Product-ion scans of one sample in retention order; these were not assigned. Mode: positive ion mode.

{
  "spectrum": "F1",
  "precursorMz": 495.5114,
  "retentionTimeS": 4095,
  "productMz": [243.2508, 257.2224, 271.2359, 285.2431, 299.3115, 313.3629, 327.3223, 341.3785, 355.3561, 369.4219, 383.3430, 397.4098, 411.4967, 425.5206, 439.2331, 440.2042, 477.3925, 478.4845],
  "intensity": [17, 23, 22, 21, 25, 26, 33, 28, 31, 28, 41, 20, 29, 26, 100, 21, 31, 22]
}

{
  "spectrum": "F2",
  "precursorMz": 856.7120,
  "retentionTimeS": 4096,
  "productMz": [183.9859, 537.6374, 592.6193, 715.8127, 769.7672, 791.5835, 797.6779, 798.7308, 838.8883, 839.7704],
  "intensity": [100, 5, 4, 5, 3, 4, 4, 4, 24, 5]
}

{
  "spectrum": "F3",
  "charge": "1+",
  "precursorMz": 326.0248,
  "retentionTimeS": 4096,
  "productMz": [222.9936, 223.9783, 224.9789, 233.0365, 266.0055, 266.9894],
  "intensity": [4, 9, 99, 5, 35, 100]
}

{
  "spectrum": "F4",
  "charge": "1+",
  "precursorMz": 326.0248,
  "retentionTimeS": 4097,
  "productMz": [123.1227, 125.1359, 212.1682, 223.1777, 251.0108, 253.1624, 254.1657, 263.0954, 264.1493, 265.9589, 267.0712, 269.3109, 272.3112, 284.2429, 290.1016, 307.3519, 308.2028, 309.2424],
  "intensity": [7, 4, 3, 4, 5, 6, 4, 6, 6, 100, 45, 3, 7, 8, 3, 12, 59, 9]
}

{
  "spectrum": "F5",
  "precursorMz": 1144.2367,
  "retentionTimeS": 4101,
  "productMz": [531.3939, 535.4073, 552.6859, 583.4734, 592.7644, 665.6982, 718.5342, 786.8536, 806.6380, 876.5322, 891.4946, 992.3268, 1084.1444, 1085.9922, 1104.3955, 1108.2246, 1126.0681, 1127.1786],
  "intensity": [7, 10, 61, 12, 100, 8, 7, 7, 7, 7, 6, 8, 18, 9, 13, 8, 50, 11]
}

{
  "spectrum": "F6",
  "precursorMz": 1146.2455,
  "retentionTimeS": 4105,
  "productMz": [552.6709, 553.6987, 557.6240, 580.8609, 585.6838, 592.8931, 593.8408, 594.7919, 595.5762, 874.5328, 980.0054, 1085.9337, 1101.9816, 1104.8794, 1114.1229, 1128.0228, 1129.1071, 1136.7024],
  "intensity": [40, 4, 5, 5, 7, 8, 21, 100, 5, 5, 5, 13, 5, 6, 6, 15, 16, 6]
}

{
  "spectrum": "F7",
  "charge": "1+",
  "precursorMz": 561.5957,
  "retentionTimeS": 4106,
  "productMz": [123.0500, 137.1100, 165.1293, 179.1095, 193.1422, 207.1434, 267.2068, 295.3496, 309.2833, 337.4041, 351.3696, 365.4077, 435.4403, 477.5807, 505.6535, 534.7750, 543.6124, 544.4996],
  "intensity": [13, 7, 15, 12, 7, 9, 7, 14, 10, 8, 10, 14, 9, 14, 10, 17, 100, 15]
}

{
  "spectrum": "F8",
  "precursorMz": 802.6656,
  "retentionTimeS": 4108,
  "productMz": [184.0278, 520.6570, 661.8268, 742.8290, 743.8109, 744.7736, 783.9668, 784.9074, 785.8805],
  "intensity": [100, 23, 7, 4, 9, 7, 8, 21, 3]
}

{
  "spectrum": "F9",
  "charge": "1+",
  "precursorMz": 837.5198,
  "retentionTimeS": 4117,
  "productMz": [340.0154, 463.4988, 778.7445, 820.4897],
  "intensity": [14, 100, 4, 20]
}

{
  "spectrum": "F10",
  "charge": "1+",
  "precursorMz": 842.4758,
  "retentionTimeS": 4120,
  "productMz": [183.9873, 269.2195, 287.2116, 313.2090, 392.2858, 495.5013, 521.4842, 543.5455, 569.5328, 571.5728, 575.6180, 597.6127, 625.5641, 783.6823, 807.8083, 823.9528, 824.9299, 825.7422],
  "intensity": [11, 6, 7, 5, 5, 24, 100, 10, 11, 9, 7, 18, 17, 4, 6, 10, 14, 84]
}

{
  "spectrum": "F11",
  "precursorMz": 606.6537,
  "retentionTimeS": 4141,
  "productMz": [228.1309, 284.2560, 285.3066, 294.3274, 298.3359, 300.3253, 312.3301, 338.3419, 340.4227, 341.3590, 350.4208, 356.3928, 368.4258, 495.4455, 551.3049, 564.7574, 588.6235, 589.5998],
  "intensity": [9, 69, 5, 6, 6, 71, 7, 8, 86, 6, 6, 100, 8, 6, 50, 6, 48, 33]
}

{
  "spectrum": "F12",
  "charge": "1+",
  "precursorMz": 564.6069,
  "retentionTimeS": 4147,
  "productMz": [548.7219],
  "intensity": [100]
}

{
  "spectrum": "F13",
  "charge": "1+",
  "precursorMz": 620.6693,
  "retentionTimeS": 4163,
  "productMz": [284.2901, 340.3760, 602.7172, 603.7603],
  "intensity": [74, 100, 7, 10]
}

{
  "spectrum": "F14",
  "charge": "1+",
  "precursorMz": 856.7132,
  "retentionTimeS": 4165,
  "productMz": [184.0395, 537.5724, 592.6038, 798.9188, 837.9474, 838.9548, 839.8494],
  "intensity": [100, 6, 4, 4, 4, 8, 6]
}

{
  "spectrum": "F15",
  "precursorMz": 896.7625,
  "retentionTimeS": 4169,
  "productMz": [313.2782, 547.6536, 549.5765, 550.6227, 551.6001, 575.5895, 577.6844, 597.5642, 599.5952, 601.5536, 623.6366, 625.6473, 651.6721, 861.9015, 879.8352],
  "intensity": [6, 4, 37, 4, 4, 20, 4, 25, 6, 3, 11, 17, 19, 6, 100]
}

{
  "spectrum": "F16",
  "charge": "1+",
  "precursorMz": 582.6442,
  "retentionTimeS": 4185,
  "productMz": [325.6380, 563.8789],
  "intensity": [8, 100]
}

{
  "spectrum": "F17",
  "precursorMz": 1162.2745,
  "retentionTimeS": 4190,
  "productMz": [580.8681, 581.7084, 582.6019],
  "intensity": [61, 100, 48]
}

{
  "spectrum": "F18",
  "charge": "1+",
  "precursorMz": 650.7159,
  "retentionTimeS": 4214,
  "productMz": [153.0412, 295.3154, 323.3559, 356.4413, 632.1292, 633.6375],
  "intensity": [4, 3, 3, 4, 4, 100]
}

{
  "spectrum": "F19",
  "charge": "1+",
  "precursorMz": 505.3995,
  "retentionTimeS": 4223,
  "productMz": [151.1716, 165.1272, 239.2933, 308.3822, 323.3044, 337.3938, 417.3462, 419.4198, 421.4997, 431.4911, 445.4977, 447.5221, 463.7480, 469.5505, 473.5332, 486.9430, 488.5200, 496.9920],
  "intensity": [23, 43, 20, 30, 30, 25, 23, 21, 36, 47, 38, 58, 21, 27, 23, 35, 100, 64]
}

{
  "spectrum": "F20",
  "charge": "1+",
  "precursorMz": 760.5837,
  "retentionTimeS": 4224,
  "productMz": [184.0172, 702.7740, 741.9908, 742.9159, 743.9084],
  "intensity": [100, 3, 5, 20, 20]
}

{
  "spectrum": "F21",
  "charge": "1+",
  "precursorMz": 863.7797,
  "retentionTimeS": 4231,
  "productMz": [104.0890, 121.8553, 126.9825, 171.0790, 192.7692, 221.9100, 284.9181, 297.3130, 396.8817, 564.5004],
  "intensity": [69, 81, 71, 100, 84, 80, 80, 79, 87, 81]
}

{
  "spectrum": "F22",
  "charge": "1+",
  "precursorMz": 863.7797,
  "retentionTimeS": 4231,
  "productMz": [311.3601, 313.3351, 533.6420, 535.5523, 551.4775, 563.5120, 564.6625, 569.6759, 576.5892, 591.6791, 592.6956, 604.7548, 607.6568, 803.5807, 807.9285, 845.2090, 845.9278, 846.8699],
  "intensity": [12, 12, 14, 19, 39, 30, 53, 12, 17, 15, 21, 16, 13, 16, 19, 26, 100, 60]
}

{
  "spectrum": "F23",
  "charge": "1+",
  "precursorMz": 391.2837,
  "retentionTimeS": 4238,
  "productMz": [71.0354, 113.0280, 148.9447, 167.0046, 261.1103, 279.1320, 373.3624],
  "intensity": [11, 27, 91, 16, 14, 100, 10]
}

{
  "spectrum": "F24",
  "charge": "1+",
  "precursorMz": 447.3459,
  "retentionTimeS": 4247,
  "productMz": [85.0553, 99.0237, 141.0546, 148.9819, 289.1015, 307.1835, 429.3873, 431.0678],
  "intensity": [21, 17, 80, 7, 100, 35, 3, 4]
}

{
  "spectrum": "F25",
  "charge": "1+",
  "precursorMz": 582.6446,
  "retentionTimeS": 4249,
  "productMz": [268.3003, 269.3037, 296.3316, 297.3350, 298.3383, 300.3262, 301.3298, 324.3630, 325.3661, 326.3697, 328.3577, 329.3608, 352.3943, 353.3977, 354.4006, 563.6324, 564.6367, 582.6461],
  "intensity": [18, 18, 31, 38, 5, 4, 4, 29, 43, 7, 4, 4, 12, 23, 4, 49, 18, 100]
}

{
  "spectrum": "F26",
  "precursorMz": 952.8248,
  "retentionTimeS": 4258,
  "productMz": [311.2307, 312.2207, 315.2710, 339.2796, 603.6284, 605.6545, 606.6232, 607.6055, 649.6087, 650.6053, 651.6026, 652.6562, 653.6305, 679.6383, 917.8588, 934.9199, 935.8477],
  "intensity": [5, 4, 3, 3, 33, 36, 80, 34, 4, 11, 9, 10, 54, 4, 6, 21, 100]
}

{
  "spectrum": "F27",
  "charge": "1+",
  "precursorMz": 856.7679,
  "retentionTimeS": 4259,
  "productMz": [183.9851, 509.5591, 535.6560, 573.5621, 574.6369, 578.6540, 583.5800, 597.6015, 599.6140, 600.6957, 601.5854, 611.5894, 796.7132, 797.9661, 799.0498, 838.0594, 839.1035, 839.8787],
  "intensity": [100, 54, 10, 10, 6, 4, 3, 7, 21, 13, 3, 26, 5, 3, 6, 5, 42, 100]
}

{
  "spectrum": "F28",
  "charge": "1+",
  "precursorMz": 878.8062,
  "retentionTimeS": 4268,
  "productMz": [577.6319, 578.6023, 579.5723, 603.5807, 604.5982, 605.6148, 860.8606, 861.8655],
  "intensity": [33, 100, 90, 12, 41, 46, 4, 25]
}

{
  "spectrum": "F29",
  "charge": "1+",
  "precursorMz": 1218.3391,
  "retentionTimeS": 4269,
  "productMz": [296.3314, 297.3348, 352.3940, 353.3976, 590.6605, 591.6637, 592.6672, 608.6711, 609.6739, 610.6770, 611.6809],
  "intensity": [12, 9, 11, 10, 4, 9, 5, 45, 100, 62, 8]
}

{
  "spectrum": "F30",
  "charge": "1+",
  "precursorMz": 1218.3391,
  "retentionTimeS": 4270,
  "productMz": [609.0970, 609.8393, 610.6815],
  "intensity": [100, 95, 41]
}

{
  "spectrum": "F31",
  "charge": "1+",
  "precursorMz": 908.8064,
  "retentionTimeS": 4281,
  "productMz": [311.2833, 563.5667, 603.6627, 609.5458, 623.5668, 624.6202, 625.5734, 626.5665, 627.6259, 649.5759, 651.5932, 891.8222, 908.8049],
  "intensity": [5, 100, 4, 14, 6, 3, 63, 28, 6, 5, 32, 45, 86]
}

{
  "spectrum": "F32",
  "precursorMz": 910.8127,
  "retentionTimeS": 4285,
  "productMz": [563.6216, 564.6292, 565.6013, 610.5618, 611.6246, 624.6960, 625.5719, 626.5807, 627.5906, 628.5621, 629.6091, 650.5907, 651.5779, 652.5977, 653.6100, 798.7925, 892.0801, 893.7523],
  "intensity": [32, 92, 79, 12, 13, 4, 14, 33, 33, 7, 5, 5, 14, 33, 39, 4, 4, 100]
}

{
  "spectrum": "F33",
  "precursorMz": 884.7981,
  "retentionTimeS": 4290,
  "productMz": [240.1662, 535.5405, 537.5689, 538.5404, 539.5369, 563.6697, 598.6612, 599.6537, 600.5737, 601.5368, 611.5690, 613.6165, 625.5826, 626.5753, 627.5762, 865.9940, 866.9415, 867.8292],
  "intensity": [4, 12, 39, 25, 19, 6, 4, 9, 9, 13, 19, 5, 17, 41, 57, 3, 12, 100]
}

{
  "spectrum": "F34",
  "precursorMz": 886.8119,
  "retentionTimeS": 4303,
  "productMz": [537.5847, 538.6161, 539.5779, 564.6884, 565.6233, 601.7493, 603.6320, 608.8046, 611.6461, 612.6417, 613.6969, 627.5958, 628.6452, 629.7284, 868.1851, 869.1904, 869.9023],
  "intensity": [13, 32, 27, 6, 4, 4, 4, 6, 5, 13, 12, 6, 11, 11, 3, 26, 100]
}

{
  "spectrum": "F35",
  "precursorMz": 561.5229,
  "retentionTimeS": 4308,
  "productMz": [123.0496, 125.1257, 135.0573, 149.1390, 151.1726, 165.1542, 177.1866, 263.2762, 277.3218, 281.2450, 289.3340, 305.3625, 307.3806, 319.2896, 333.3564, 365.4382, 503.4944, 543.6569],
  "intensity": [5, 5, 4, 4, 4, 6, 4, 6, 4, 6, 10, 7, 25, 4, 5, 4, 4, 100]
}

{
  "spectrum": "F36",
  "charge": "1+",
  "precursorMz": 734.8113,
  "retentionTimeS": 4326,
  "productMz": [370.4523, 716.0972, 717.3011, 717.9144],
  "intensity": [4, 6, 39, 100]
}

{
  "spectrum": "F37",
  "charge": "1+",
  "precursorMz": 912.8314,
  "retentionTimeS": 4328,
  "productMz": [563.5522, 565.5074, 566.6001, 567.6198, 613.5767, 625.5623, 626.5653, 627.5664, 628.5701, 629.6194, 639.6932, 653.5895, 654.6002, 655.6183, 895.1898, 895.8646],
  "intensity": [46, 12, 26, 20, 17, 3, 10, 15, 3, 3, 7, 8, 6, 11, 10, 100]
}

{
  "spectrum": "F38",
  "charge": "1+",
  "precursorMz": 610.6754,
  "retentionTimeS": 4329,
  "productMz": [591.8080, 592.8307],
  "intensity": [100, 7]
}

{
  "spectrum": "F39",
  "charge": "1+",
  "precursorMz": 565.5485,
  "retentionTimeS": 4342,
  "productMz": [123.0831, 134.9801, 141.1410, 155.1333, 169.0983, 225.1432, 226.2464, 253.2509, 263.2249, 281.1972, 282.2286, 289.2525, 290.2550, 291.3395, 297.2051, 307.2739, 308.2925, 309.2585],
  "intensity": [17, 20, 16, 22, 18, 22, 16, 17, 20, 63, 49, 34, 49, 19, 20, 70, 100, 62]
}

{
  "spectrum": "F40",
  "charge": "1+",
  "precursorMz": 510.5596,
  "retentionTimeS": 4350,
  "productMz": [251.1703, 309.3091, 311.3566, 358.3409, 381.3104, 400.3799, 434.1459, 451.4528, 453.2003, 454.1485, 455.3599, 467.5702, 483.5023, 493.4831, 494.5505, 495.4801, 502.0365, 503.2479],
  "intensity": [5, 5, 6, 8, 6, 8, 5, 29, 27, 8, 15, 5, 6, 100, 48, 10, 6, 21]
}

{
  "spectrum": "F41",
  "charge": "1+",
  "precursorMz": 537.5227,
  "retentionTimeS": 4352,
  "productMz": [99.0768, 127.0693, 141.0011, 155.0888, 225.2348, 239.2626, 263.2818, 281.2082, 282.1542, 291.3310, 297.2504, 299.2442, 399.4131, 504.2969, 505.3103, 519.4284, 520.2795, 521.2855],
  "intensity": [13, 11, 22, 23, 21, 13, 28, 100, 21, 15, 37, 10, 11, 32, 11, 40, 86, 29]
}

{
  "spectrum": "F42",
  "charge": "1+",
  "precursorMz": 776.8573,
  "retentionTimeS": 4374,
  "productMz": [758.6810, 759.8000],
  "intensity": [13, 100]
}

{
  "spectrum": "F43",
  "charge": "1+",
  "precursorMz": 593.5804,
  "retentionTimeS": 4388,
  "productMz": [141.1606, 155.1620, 169.1508, 183.1767, 197.2271, 239.1971, 291.2913, 297.3535, 319.3324, 355.4411, 532.6921, 533.7061, 534.4776, 535.3812, 557.6922, 575.5481, 576.6752, 585.3102],
  "intensity": [10, 22, 11, 20, 11, 13, 11, 15, 21, 15, 10, 24, 10, 13, 12, 100, 94, 44]
}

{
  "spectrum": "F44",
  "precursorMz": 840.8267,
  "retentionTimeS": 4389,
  "productMz": [181.1425, 560.6902, 567.7090, 612.6552, 616.8536, 657.4705, 717.7758, 781.0576, 781.9105, 783.0738, 784.0076, 793.8318, 796.2520, 797.6896, 805.8636, 811.0514, 822.9349, 823.8173],
  "intensity": [7, 11, 20, 8, 11, 7, 8, 20, 15, 13, 8, 18, 9, 7, 7, 13, 100, 30]
}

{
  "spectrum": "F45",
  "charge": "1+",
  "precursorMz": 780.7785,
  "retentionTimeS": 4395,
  "productMz": [184.0727, 185.1172, 311.2939, 313.3099, 339.3257, 413.3842, 431.3711, 451.4489, 479.4756, 507.5137],
  "intensity": [62, 29, 91, 35, 76, 30, 37, 48, 59, 100]
}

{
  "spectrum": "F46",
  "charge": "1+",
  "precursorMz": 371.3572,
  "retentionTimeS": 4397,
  "productMz": [136.0769, 147.0582, 148.0761, 162.0843, 190.1042, 204.1427, 217.1592, 234.2271, 235.2020, 244.1837, 245.2047, 258.2069, 259.1910, 260.2288, 261.2510, 288.2638, 289.2737, 355.1000],
  "intensity": [44, 45, 43, 63, 49, 55, 44, 61, 47, 100, 88, 46, 87, 50, 53, 52, 70, 83]
}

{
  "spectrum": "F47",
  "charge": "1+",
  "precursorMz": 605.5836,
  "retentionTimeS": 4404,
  "productMz": [151.1396, 241.2237, 243.2735, 271.2177, 279.1362, 293.2842, 297.2517, 321.3559, 335.3238, 349.4098, 411.3051, 493.2715, 531.4532, 545.5104, 549.3780, 569.7971, 587.6933, 588.6870],
  "intensity": [14, 25, 17, 42, 43, 36, 23, 32, 100, 13, 14, 27, 35, 18, 70, 22, 100, 80]
}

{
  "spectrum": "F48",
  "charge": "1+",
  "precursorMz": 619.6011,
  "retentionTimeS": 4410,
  "productMz": [149.0866, 179.1874, 191.1224, 205.1592, 219.2080, 233.1725, 247.2102, 261.3019, 265.2781, 281.2563, 319.3585, 335.3118, 337.3280, 345.3585, 363.3787, 373.4510, 391.4376, 601.7057],
  "intensity": [8, 6, 8, 6, 7, 7, 8, 6, 6, 8, 6, 8, 12, 49, 100, 19, 32, 9]
}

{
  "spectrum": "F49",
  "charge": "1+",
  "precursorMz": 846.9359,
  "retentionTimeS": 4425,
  "productMz": [534.5981, 535.6014, 562.6295, 576.6450, 590.6605, 591.6643, 594.6555, 828.9281, 829.9317, 830.9352, 846.9366],
  "intensity": [4, 2, 1, 1, 8, 3, 1, 4, 2, 1, 100]
}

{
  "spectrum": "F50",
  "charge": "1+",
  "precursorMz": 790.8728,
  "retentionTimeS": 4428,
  "productMz": [102.9083, 128.1069, 154.1798, 184.0730, 185.0769, 300.3265, 323.9968, 339.9233, 393.1175, 534.5956, 592.6767, 612.9218, 724.1509, 772.8695, 788.1783, 790.8718],
  "intensity": [1, 6, 2, 17, 2, 5, 1, 1, 2, 3, 6, 1, 1, 4, 2, 100]
}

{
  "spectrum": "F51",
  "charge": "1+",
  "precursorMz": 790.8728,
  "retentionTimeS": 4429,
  "productMz": [183.1705, 184.0626, 268.2694, 356.3972, 519.5765, 592.7437, 605.6740, 607.5137, 628.8878, 663.5553, 671.5829, 730.8241, 754.7324, 755.9978, 758.9099, 772.9709, 773.9337, 774.7514],
  "intensity": [4, 10, 4, 4, 6, 31, 9, 4, 4, 16, 4, 12, 4, 8, 6, 62, 100, 5]
}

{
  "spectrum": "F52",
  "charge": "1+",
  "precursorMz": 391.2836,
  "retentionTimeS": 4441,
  "productMz": [71.0983, 113.1109, 148.9631, 166.9652, 261.0144, 279.1406, 373.4498],
  "intensity": [11, 25, 100, 19, 16, 91, 15]
}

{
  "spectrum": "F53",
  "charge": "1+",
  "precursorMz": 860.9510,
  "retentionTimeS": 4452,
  "productMz": [211.2470, 225.2241, 842.5089, 843.3459, 844.0323],
  "intensity": [3, 4, 11, 37, 100]
}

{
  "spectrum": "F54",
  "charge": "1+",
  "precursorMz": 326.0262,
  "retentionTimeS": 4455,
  "productMz": [98.1009, 123.0491, 183.1138, 207.0438, 252.1936, 263.2468, 265.9686, 266.9707, 268.2126, 269.1728, 283.8038, 284.7755, 290.2884, 291.2100, 298.2946, 307.3008, 308.1714, 309.2464],
  "intensity": [4, 5, 12, 6, 6, 7, 100, 58, 7, 5, 7, 7, 8, 11, 5, 25, 61, 22]
}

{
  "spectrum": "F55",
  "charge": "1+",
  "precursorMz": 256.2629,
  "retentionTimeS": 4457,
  "productMz": [85.1217, 98.1024, 108.9967, 111.0833, 154.0553, 156.1265, 178.1100, 179.0479, 180.1516, 196.1028, 198.2204, 201.0910, 210.2375, 214.2141, 220.1660, 221.2415, 238.1982, 239.2322],
  "intensity": [6, 5, 6, 5, 6, 10, 6, 6, 15, 34, 10, 11, 8, 16, 16, 8, 100, 73]
}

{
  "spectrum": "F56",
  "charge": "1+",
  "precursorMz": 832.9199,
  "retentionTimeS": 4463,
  "productMz": [140.1537, 184.0733, 185.0772, 186.0788, 348.0011, 368.6912, 421.3694, 786.9110, 787.1188, 832.9272],
  "intensity": [4, 100, 14, 8, 4, 4, 4, 4, 4, 29]
}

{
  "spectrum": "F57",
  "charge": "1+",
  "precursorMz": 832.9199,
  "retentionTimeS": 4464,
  "productMz": [184.0295, 265.1240, 281.0390, 300.1260, 355.1464, 356.4065, 357.2347, 504.2191, 535.6828, 544.5620, 547.7874, 566.7757, 774.7513, 796.8609, 797.7323, 814.9542, 815.9059, 816.6351],
  "intensity": [40, 8, 8, 7, 24, 14, 11, 6, 8, 8, 7, 7, 14, 6, 7, 66, 100, 8]
}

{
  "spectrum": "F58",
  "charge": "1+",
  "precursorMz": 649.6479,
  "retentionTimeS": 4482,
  "productMz": [141.0687, 169.0842, 183.1286, 197.1675, 211.1812, 225.2373, 239.2706, 253.2637, 257.2962, 281.2568, 297.2845, 337.3879, 393.4844, 591.2567, 593.3889, 607.8069, 631.5916, 632.6824],
  "intensity": [47, 48, 54, 30, 40, 49, 33, 19, 24, 28, 57, 50, 69, 16, 39, 22, 100, 55]
}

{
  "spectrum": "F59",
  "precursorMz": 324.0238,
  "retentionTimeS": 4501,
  "productMz": [194.1729, 212.1145, 226.2319, 236.2491, 241.2220, 246.2245, 263.9966, 265.0775, 266.1154, 267.3008, 280.3246, 282.1810, 288.1438, 289.3217, 296.3118, 305.3610, 306.2881, 307.2579],
  "intensity": [4, 4, 4, 4, 4, 6, 71, 74, 16, 3, 4, 8, 5, 5, 4, 20, 100, 40]
}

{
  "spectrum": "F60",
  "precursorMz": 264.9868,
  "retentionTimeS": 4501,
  "productMz": [95.0851, 97.1008, 111.1167, 121.1009, 135.1164, 221.9928, 222.9767, 223.9779, 224.9787, 247.2419, 247.9710, 264.9865],
  "intensity": [5, 4, 4, 4, 5, 8, 100, 83, 41, 14, 3, 75]
}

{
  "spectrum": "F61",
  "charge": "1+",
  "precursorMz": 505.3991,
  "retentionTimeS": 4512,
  "productMz": [149.0051, 281.1618, 305.9123, 306.8954, 309.2057, 349.2155, 405.3911, 416.3799, 417.2599, 428.3863, 443.5016, 447.2271, 457.5517, 462.9005, 469.6581, 486.8820, 488.5614, 497.0088],
  "intensity": [18, 12, 13, 14, 12, 12, 17, 12, 28, 16, 15, 67, 19, 15, 28, 19, 70, 100]
}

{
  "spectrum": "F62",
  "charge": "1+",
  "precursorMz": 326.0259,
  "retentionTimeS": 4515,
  "productMz": [99.0107, 180.0763, 183.1251, 238.1993, 249.1360, 250.1941, 251.1324, 265.9890, 267.0610, 284.1947, 289.3097, 290.2121, 291.1919, 299.2897, 307.3178, 308.3148, 309.2299],
  "intensity": [5, 4, 3, 3, 5, 3, 14, 100, 53, 11, 4, 6, 6, 4, 19, 51, 23]
}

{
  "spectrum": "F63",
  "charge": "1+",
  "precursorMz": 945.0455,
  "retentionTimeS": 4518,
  "productMz": [884.8924, 885.7954, 926.2415, 927.1106, 928.1423],
  "intensity": [7, 3, 10, 21, 100]
}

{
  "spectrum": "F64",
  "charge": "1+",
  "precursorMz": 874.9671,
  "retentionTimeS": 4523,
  "productMz": [483.3025, 562.7814, 563.9929, 575.5937, 577.5432, 601.4766, 603.5377, 638.7818, 689.8267, 748.6613, 784.7765, 815.6667, 816.6931, 845.2375, 856.8937, 857.9733, 858.8376, 871.2327],
  "intensity": [6, 15, 7, 27, 8, 8, 16, 7, 5, 7, 6, 17, 5, 5, 58, 100, 5, 7]
}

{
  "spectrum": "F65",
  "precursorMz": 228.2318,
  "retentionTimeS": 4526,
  "productMz": [101.9490, 111.1176, 113.0573, 128.0453, 132.1084, 137.1789, 154.1029, 168.1300, 169.2143, 170.1795, 171.1818, 175.1630, 185.1987, 187.1696, 193.0983, 193.9750, 210.2141, 211.1649],
  "intensity": [7, 9, 8, 93, 6, 8, 6, 35, 19, 40, 10, 9, 11, 6, 5, 6, 100, 42]
}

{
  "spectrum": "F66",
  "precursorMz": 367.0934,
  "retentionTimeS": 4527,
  "productMz": [137.1206, 140.9738, 183.0227, 241.1945, 265.2319, 279.2101, 303.2821, 305.2406, 306.3320, 307.2904, 309.0192, 321.3065, 325.3340, 331.2996, 339.3659, 340.1590, 349.2838, 350.2733],
  "intensity": [4, 4, 4, 5, 9, 5, 4, 6, 4, 21, 79, 14, 4, 14, 7, 21, 100, 11]
}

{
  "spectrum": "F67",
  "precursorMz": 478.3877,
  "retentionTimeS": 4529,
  "productMz": [391.4498, 393.3656, 396.3867, 397.0713, 404.4333, 407.2691, 418.4201, 419.2312, 420.1052, 434.4532, 442.3402, 443.2080, 450.7672, 460.4064, 461.4671, 462.3506, 469.3888, 470.0284],
  "intensity": [16, 8, 7, 8, 9, 10, 11, 19, 23, 11, 8, 12, 11, 100, 85, 21, 9, 12]
}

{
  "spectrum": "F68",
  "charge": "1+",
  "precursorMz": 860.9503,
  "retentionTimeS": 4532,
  "productMz": [184.0731, 272.2936, 282.3155, 296.3310, 300.3259, 328.3570, 338.3782, 352.3931, 356.3885, 842.9416, 860.9506],
  "intensity": [1, 1, 2, 6, 25, 2, 2, 4, 17, 5, 100]
}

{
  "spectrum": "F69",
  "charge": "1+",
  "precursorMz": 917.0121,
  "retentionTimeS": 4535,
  "productMz": [309.3499, 367.1775, 594.7966, 608.8870, 619.8409, 667.3423, 671.4340, 771.5057, 782.5273, 820.9468, 855.8136, 856.8316, 858.7809, 872.2175, 881.2711, 882.1902, 899.0256, 900.0789],
  "intensity": [17, 7, 5, 9, 6, 5, 8, 6, 5, 5, 5, 7, 9, 5, 10, 11, 39, 100]
}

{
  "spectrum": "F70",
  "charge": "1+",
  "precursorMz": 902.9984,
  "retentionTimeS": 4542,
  "productMz": [356.4293, 577.6155, 590.7754, 591.7830, 603.5952, 629.9487, 631.3137, 631.9214, 646.9249, 667.0593, 699.7741, 843.9398, 870.9062, 873.5696, 884.0865, 885.1414, 886.1256, 893.7976],
  "intensity": [5, 5, 16, 5, 61, 7, 6, 8, 5, 5, 5, 15, 6, 6, 7, 77, 100, 5]
}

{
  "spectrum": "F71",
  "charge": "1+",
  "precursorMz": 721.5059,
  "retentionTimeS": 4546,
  "productMz": [272.3014, 300.3198, 301.3712, 310.3724, 357.4324, 548.8312, 591.9399, 606.7255, 645.6839, 647.4111, 659.3942, 661.5311, 663.3544, 703.1263, 704.0044, 704.8771, 705.7115, 712.7526],
  "intensity": [49, 43, 59, 62, 31, 43, 25, 21, 26, 27, 26, 56, 20, 53, 100, 47, 33, 40]
}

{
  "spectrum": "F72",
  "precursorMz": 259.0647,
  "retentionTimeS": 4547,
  "productMz": [109.1226, 123.0474, 131.0888, 153.1802, 157.0931, 159.1373, 160.0051, 185.1316, 187.2297, 188.1599, 199.2316, 201.1937, 215.1136, 217.2051, 218.1085, 241.2327, 242.1647, 243.1600],
  "intensity": [18, 9, 6, 12, 6, 6, 6, 7, 8, 6, 25, 15, 5, 17, 5, 100, 39, 10]
}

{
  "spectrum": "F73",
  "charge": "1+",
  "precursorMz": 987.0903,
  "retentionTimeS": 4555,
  "productMz": [265.7315, 341.2707, 471.5292, 494.4287, 562.7154, 627.7660, 688.8742, 812.7432, 870.0452, 897.8257, 911.0618, 925.1769, 929.3172, 951.0878, 952.0466, 968.5690, 969.2534, 970.0892],
  "intensity": [6, 8, 8, 7, 11, 5, 9, 6, 9, 6, 16, 12, 5, 9, 7, 15, 81, 100]
}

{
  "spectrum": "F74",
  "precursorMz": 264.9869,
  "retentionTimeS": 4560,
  "productMz": [95.0852, 109.1010, 135.1171, 221.9923, 222.9769, 223.9781, 224.9789, 247.2420, 247.9731, 264.9867],
  "intensity": [4, 3, 4, 9, 100, 85, 41, 14, 3, 75]
}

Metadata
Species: Homo sapiens
Acquired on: LTQ Orbitrap Velos
Study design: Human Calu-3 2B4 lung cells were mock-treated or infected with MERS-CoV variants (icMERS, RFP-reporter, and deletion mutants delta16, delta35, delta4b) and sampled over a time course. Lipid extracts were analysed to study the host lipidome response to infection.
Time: 18 hours
Material: Calu-3 2B4 cells
Treatment: MERS-CoV delta35 mutant infection
Method: lipidomics, positive mode
Dataset: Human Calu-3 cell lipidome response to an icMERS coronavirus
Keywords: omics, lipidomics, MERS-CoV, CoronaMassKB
